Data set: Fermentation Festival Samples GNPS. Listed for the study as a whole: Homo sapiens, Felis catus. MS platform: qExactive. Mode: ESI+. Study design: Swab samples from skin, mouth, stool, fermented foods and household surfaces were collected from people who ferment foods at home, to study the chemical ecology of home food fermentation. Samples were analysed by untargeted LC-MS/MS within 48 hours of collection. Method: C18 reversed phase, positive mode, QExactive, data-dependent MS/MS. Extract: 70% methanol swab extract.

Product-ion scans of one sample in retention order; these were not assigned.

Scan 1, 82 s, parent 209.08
strong (>30%): 178.0623 194.0572 209.0789
medium (5-30%): 107.0860 109.0650 121.1013 123.0806 131.0859 133.1012 135.0805 149.0596 149.0960 149.1321 151.0387 151.0755 151.1116 163.1117 166.0622 173.1325 177.0545 179.0337 181.0858 191.1066 191.1434 203.9386
weak (<5%): 109.1015 121.0649 125.0595 125.0958 133.0287 145.0281 145.1011 153.0911 167.1070 191.0700 198.9229

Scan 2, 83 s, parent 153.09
strong (>30%): 111.0443 125.0598
medium (5-30%): 107.0858 109.1014 110.0364 111.0806 121.0289 125.0959 135.0804 135.1167 153.0907
weak (<5%): 107.0491 109.0650 117.0702 129.9861 141.9698

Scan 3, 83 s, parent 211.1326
strong (>30%): 109.0650 133.1011 135.0804 151.1116 153.0910 169.1220 193.1222 200.9185 211.1307
medium (5-30%): 105.0340 105.0702 107.0859 109.1014 111.0808 119.0859 123.0806 123.1173 125.0598 125.0960 140.0466 147.1168 149.0595 151.0749 165.0904 165.1272 175.1121 179.0686 182.9074 190.9337 193.0849
weak (<5%): 116.9662 133.0651 135.1168 137.0956 147.0798 208.9448

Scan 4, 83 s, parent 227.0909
strong (>30%): 155.0703 167.0702 178.0623 181.0495 209.0808
medium (5-30%): 107.0858 109.0652 109.1015 121.1013 123.0805 125.0599 125.0962 133.1009 135.0442 137.0595 139.0753 140.0467 151.0753 151.1115 152.0469 163.0388 166.0624 167.1065 181.0853 183.0651 189.1118 191.1423 195.0650 196.0727 209.1136 209.1535 227.0908
weak (<5%): 123.0444 135.0803 153.0544 153.0909

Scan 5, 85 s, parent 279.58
strong (>30%): 149.0232 153.0545 185.0808
medium (5-30%): 143.0015 158.9962 161.0119 170.0573 177.0070 185.0126 200.9185 201.0067 202.0495 211.0537 219.0173 223.0553 228.9128 232.0598 237.0282 256.9068
weak (<5%): 112.9912 116.9667 116.9861 124.9916 125.0596 128.9860 154.0616 167.0695 170.9964 183.0649 189.0074 195.0645 203.0218 218.9289 246.9235 261.0277 274.9187

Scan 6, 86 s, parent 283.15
strong (>30%): 283.1508
medium (5-30%): 265.1407
weak (<5%): 205.1220 225.1082 247.1319

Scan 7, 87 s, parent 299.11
strong (>30%): 194.0573 251.0916
medium (5-30%): 192.0780 197.0808 208.0726 209.0804 220.0727 223.0966 235.0968 236.0682 263.0909 281.1360
weak (<5%): 165.0910 177.0547 178.0620 181.0857 182.0582 191.0696 195.1012 233.0811 281.0508 281.1044 283.0294 285.0298

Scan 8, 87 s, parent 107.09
strong (>30%): 105.0702
medium (5-30%): 105.0449

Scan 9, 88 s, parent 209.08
strong (>30%): 178.0623 194.0572 209.0791
medium (5-30%): 105.0700 107.0859 109.0650 119.0857 121.0648 121.1011 123.0804 125.0597 125.0962 131.0853 133.1015 145.1011 149.0597 149.0959 149.1326 151.0388 151.0750 151.1115 153.0905 163.1119 166.0624 177.0544 179.0335 181.0852 191.0703 191.1059 191.1432 203.9379
weak (<5%): 135.0801 135.1169 163.0753 173.1330 198.9234

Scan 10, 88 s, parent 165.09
strong (>30%): 141.9783
medium (5-30%): 116.9664 118.9632 139.9820 147.0440 165.0903
weak (<5%): 100.9527 105.0340 105.0702 109.1012 119.0493 119.0859 123.0805 137.0960 140.9824 147.0805

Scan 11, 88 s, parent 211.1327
strong (>30%): 109.0650 135.0804 151.1117 153.0909 169.1223 200.9184 211.1314
medium (5-30%): 105.0338 105.0702 107.0860 109.1016 111.0807 116.9660 123.0441 123.0808 125.0598 133.1011 147.1165 149.0594 151.0763 165.1276 175.1119 179.0693 182.9079 190.9344 193.0850 193.1224
weak (<5%): 119.0856 123.1165 125.0960 135.1171 137.0963 140.0473 147.0804 165.0906 175.0751

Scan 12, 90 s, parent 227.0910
strong (>30%): 123.0805 140.0468 155.0701 167.0700 178.0625 181.0493 209.0808
medium (5-30%): 105.0704 107.0859 109.0651 109.1015 111.0810 121.1014 123.0440 125.0600 125.0964 127.1116 133.1009 135.0803 139.0753 149.0966 149.1324 151.0754 151.1116 163.1117 166.0622 167.1067 181.0855 189.1112 191.1067 191.1427 195.0646 209.1150 209.1537 227.0915
weak (<5%): 121.0644

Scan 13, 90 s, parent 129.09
strong (>30%): 111.0806 129.0914
medium (5-30%): 111.0446 111.1172 112.1120

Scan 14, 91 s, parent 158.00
strong (>30%): 106.9922 125.0026
medium (5-30%): 111.9686
weak (<5%): 102.0919 132.0249 139.9824 158.0030

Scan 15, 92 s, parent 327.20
strong (>30%): 133.0859
medium (5-30%): 177.1118

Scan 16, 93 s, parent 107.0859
strong (>30%): 105.0702 107.0858
weak (<5%): 103.0547 105.0449

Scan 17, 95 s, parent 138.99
strong (>30%): 115.9702
medium (5-30%): 111.0808 121.0286
weak (<5%): 103.0547 111.0442 114.9711 121.0648 121.1014

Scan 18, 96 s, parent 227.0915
strong (>30%): 140.0466 155.0702 181.0493 209.0808
medium (5-30%): 107.0859 109.1014 121.1014 123.0444 123.0806 125.0964 135.0803 149.0962 151.1113 167.0701 167.1065 181.0854 189.1113 191.1061 209.1146 209.1536 227.0904
weak (<5%): 105.0704 109.0648 116.9663 127.1120 133.1008 145.1009 151.0755 153.0908 163.1115 173.1326 181.1214 191.1435 203.9383 208.9430 216.9091

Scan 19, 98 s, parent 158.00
strong (>30%): 106.9922 125.0026
medium (5-30%): 111.9685
weak (<5%): 102.0916 113.9640 129.9793 158.0027

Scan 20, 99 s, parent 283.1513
strong (>30%): 265.1407 283.1509
weak (<5%): 165.0898 225.1095 247.1319

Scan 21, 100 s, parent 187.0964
strong (>30%): 123.0805
medium (5-30%): 105.0702 141.0908 151.0752 169.0857 187.0963
weak (<5%): 127.0755

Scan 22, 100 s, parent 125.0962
strong (>30%): 107.0858 125.0961
medium (5-30%): 105.0700
weak (<5%): 100.9650 107.0493 109.0649 110.0361 114.9717

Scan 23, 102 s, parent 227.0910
strong (>30%): 140.0467 155.0701 181.0494 209.0806
medium (5-30%): 123.0443 123.0806 125.0959 151.1116 167.0701 209.1128 227.0911
weak (<5%): 105.0705 107.0857 109.0650 109.1012 121.1011 125.0597 127.1119 131.0855 133.1009 145.1010 149.0595 149.0963 149.1324 151.0746 153.0910 163.1117 167.0334 173.0807 173.1327 189.1116 191.1064 191.1429 195.0284 209.1534 216.9098

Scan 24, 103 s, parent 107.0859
strong (>30%): 105.0702 107.0858
medium (5-30%): 105.0449

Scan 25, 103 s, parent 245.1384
strong (>30%): 125.0962 189.1120 245.1370
medium (5-30%): 105.0339 107.0859 135.0804 153.0906 171.1006 199.0077 209.1172 221.9944 222.0432 227.1275
weak (<5%): 109.1016 116.0478 121.1010 125.0599 143.1069 216.8900 227.0589

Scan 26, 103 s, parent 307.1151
strong (>30%): 139.0388 307.1146
medium (5-30%): 181.0499 185.0426 295.0294
weak (<5%): 156.0490 163.0392 179.0695 206.1905 208.1416 280.0056 280.0373 289.1408 295.0611

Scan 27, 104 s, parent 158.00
strong (>30%): 106.9922 125.0026
medium (5-30%): 111.9681
weak (<5%): 102.0919 113.9640 158.0028

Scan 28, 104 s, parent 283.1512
strong (>30%): 265.1407 283.1508
weak (<5%): 205.1216 225.1107 247.1325

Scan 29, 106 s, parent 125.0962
strong (>30%): 107.0859 125.0962
medium (5-30%): 105.0703
weak (<5%): 107.0494 109.0651 119.0607

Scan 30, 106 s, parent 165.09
strong (>30%): 141.9782
medium (5-30%): 116.9664 118.9632 139.9822 165.0897
weak (<5%): 100.9526 105.0337 105.0702 107.0492 109.1012 119.0491 119.0857 123.0805 133.0645 137.0595 137.0961 140.9821 147.0440 147.0807

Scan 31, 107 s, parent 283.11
strong (>30%): 265.1407
weak (<5%): 225.1097 247.1315

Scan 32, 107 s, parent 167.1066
strong (>30%): 105.0338 107.0858 109.0651 121.1013 149.0960 167.1066
medium (5-30%): 102.9706 105.0703 115.9703 121.0652 123.0807 125.0597 125.0965 125.9862 131.0856 138.9858 139.1118 143.9752 149.0231 149.0602 149.1326
weak (<5%): 105.8521 107.0497 109.1016 111.0443 111.0809 118.9634 120.9809 123.0442 123.1165 139.0754 143.9651 143.9965 149.0451

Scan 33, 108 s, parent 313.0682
strong (>30%): 225.0908 295.1526
medium (5-30%): 109.0650 123.0419 211.0747 229.8298 259.0051 278.2722

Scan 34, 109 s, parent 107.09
strong (>30%): 105.0701
weak (<5%): 105.0448

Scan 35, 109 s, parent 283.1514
strong (>30%): 265.1407 283.1512
weak (<5%): 225.1104 247.1319

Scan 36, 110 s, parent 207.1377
strong (>30%): 123.0805 149.0959 207.1378
medium (5-30%): 105.0702 107.0857 109.0648 119.0857 121.1012 131.0855 135.1170 147.0802 147.1168 161.0955 161.1322 165.1272 189.1272
weak (<5%): 109.1014 113.0599 121.0648 123.1168 133.1013 135.0804 137.0959 145.1007 147.0441 151.1480 155.9765 161.0118 161.0595 163.1115 165.0907 171.1163 174.1037 179.1434 189.0911 196.9038

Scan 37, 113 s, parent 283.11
strong (>30%): 265.1406
weak (<5%): 123.0419 207.1006 225.1096 247.1322

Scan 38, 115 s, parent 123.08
strong (>30%): 105.0339 123.0806
medium (5-30%): 116.9663 117.9663
weak (<5%): 100.0249 105.0702 108.0571

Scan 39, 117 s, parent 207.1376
strong (>30%): 149.0959 207.1377
medium (5-30%): 105.0701 107.0857 119.0855 121.1014 123.0804 147.0801 147.1169 155.9768 161.0123 161.0963 165.1271 189.0909 189.1272
weak (<5%): 109.0648 109.1009 121.0651 123.1170 125.0964 131.0852 133.1011 135.0804 137.0960 143.0011 143.0854 145.1007 147.0438 151.0751 156.0923 161.0595 161.1324 165.0899 171.1166 179.1062 196.9037

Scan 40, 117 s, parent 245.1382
strong (>30%): 125.0961 189.1118 245.1377
medium (5-30%): 105.0336 107.0857 135.0807 143.1065 153.0906 171.1011 227.1275
weak (<5%): 104.1274 109.0648 109.1014 111.0807 116.9661 117.0698 121.1011 123.0801 125.0598 128.0140 139.1113 163.1114 167.1071 181.1225 199.0435 221.9929 227.0575 235.0854
